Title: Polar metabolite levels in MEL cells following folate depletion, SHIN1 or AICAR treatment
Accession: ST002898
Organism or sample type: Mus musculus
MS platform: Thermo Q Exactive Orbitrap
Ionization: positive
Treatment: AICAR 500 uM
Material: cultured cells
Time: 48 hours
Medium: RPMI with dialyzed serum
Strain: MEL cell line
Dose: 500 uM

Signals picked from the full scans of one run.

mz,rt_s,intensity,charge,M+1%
756.554,106,1.4e7,1,49
766.537,106,9.0e6,-,-
744.554,106,7.0e6,1,41
794.605,106,6.3e6,1,49
740.523,106,6.2e6,1,53
766.573,106,3.8e6,1,51
724.527,106,3.6e6,1,46
768.551,106,3.6e6,-,-
836.612,106,3.5e6,-,-
750.540,106,3.5e6,1,40
771.608,106,3.4e6,-,-
796.620,106,3.3e6,1,55
399.250,106,2.8e6,1,23
792.553,106,2.6e6,-,-
760.584,108,1.6e8,1,45
786.600,108,8.7e7,1,48
706.538,108,2.3e7,1,41
746.570,108,1.6e7,1,46
744.591,108,1.2e7,1,52
772.584,108,1.1e7,1,52
678.506,108,1.0e7,1,37
772.621,108,7.5e6,-,-
718.538,108,7.2e6,1,44
768.590,108,7.0e6,1,43
84.509,108,5.8e6,-,-
378.249,108,5.1e6,-,-
87.400,108,3.1e6,-,-
720.552,108,2.8e6,1,42
84.620,108,2.5e6,-,-
361.222,108,9.2e6,1,22
393.286,110,1.2e8,1,22
376.259,110,3.2e7,1,23
718.574,110,1.6e7,1,42
770.605,110,6.6e6,-,-
763.594,110,3.5e6,1,18
692.558,110,3.2e6,1,44
84.507,110,3.0e6,-,-
352.160,111,5.3e6,1,15
773.624,112,4.1e6,-,-
315.123,112,2.9e6,1,21
149.060,113,5.9e6,1,10
236.113,115,7.1e6,1,8
159.065,115,4.1e6,-,-
332.149,115,3.1e6,1,18
163.075,116,2.5e6,-,-
524.372,118,7.6e6,1,32
522.356,118,7.0e6,1,33
774.598,118,4.1e6,1,46
814.632,118,3.1e6,-,-
81.394,118,2.9e6,-,-
746.606,119,2.2e7,1,48
228.196,119,6.1e6,1,16
703.574,119,4.4e6,1,36
789.617,119,3.9e6,-,-
720.589,119,3.5e6,-,-
238.092,120,7.1e7,1,8
221.066,120,3.4e7,1,9
211.071,120,3.9e6,-,-
243.047,122,4.6e6,1,11
197.056,123,2.3e7,1,8
496.340,124,1.4e7,-,-
217.082,125,5.7e6,1,7
160.043,125,2.7e6,-,-
230.211,125,2.5e6,-,-
335.106,125,5.0e6,1,23
283.056,126,8.6e6,1,11
497.344,126,3.9e6,1,22
216.050,126,3.2e6,-,-
188.056,126,2.9e6,-,-
289.103,127,4.6e6,1,12
176.055,128,1.2e7,1,6
227.066,128,5.9e6,1,10
200.055,128,5.6e6,-,-
309.127,129,8.8e7,1,15
239.103,129,6.1e6,-,-
268.066,129,4.1e6,1,8
214.071,129,2.5e6,-,-
254.087,129,1.6e7,1,9
226.180,131,8.7e6,1,17
244.191,131,8.3e6,1,12
219.050,131,5.6e6,-,-
343.295,131,2.5e6,1,27
230.066,132,1.2e7,1,11
202.071,132,5.4e6,-,-
148.061,132,4.5e6,-,-
151.050,132,3.9e6,-,-
344.228,132,3.5e6,1,15
162.076,132,2.7e6,-,-
226.082,132,2.6e6,-,-
218.066,133,2.2e8,1,9
199.072,133,7.5e7,1,9
130.050,133,1.4e7,-,-
186.040,133,1.1e7,1,7
251.175,133,9.9e6,1,18
167.045,133,9.5e6,-,-
243.098,133,6.0e6,1,11
192.087,133,5.5e6,-,-
261.060,133,4.4e6,1,9
158.045,133,4.3e6,-,-
170.045,133,4.2e6,-,-
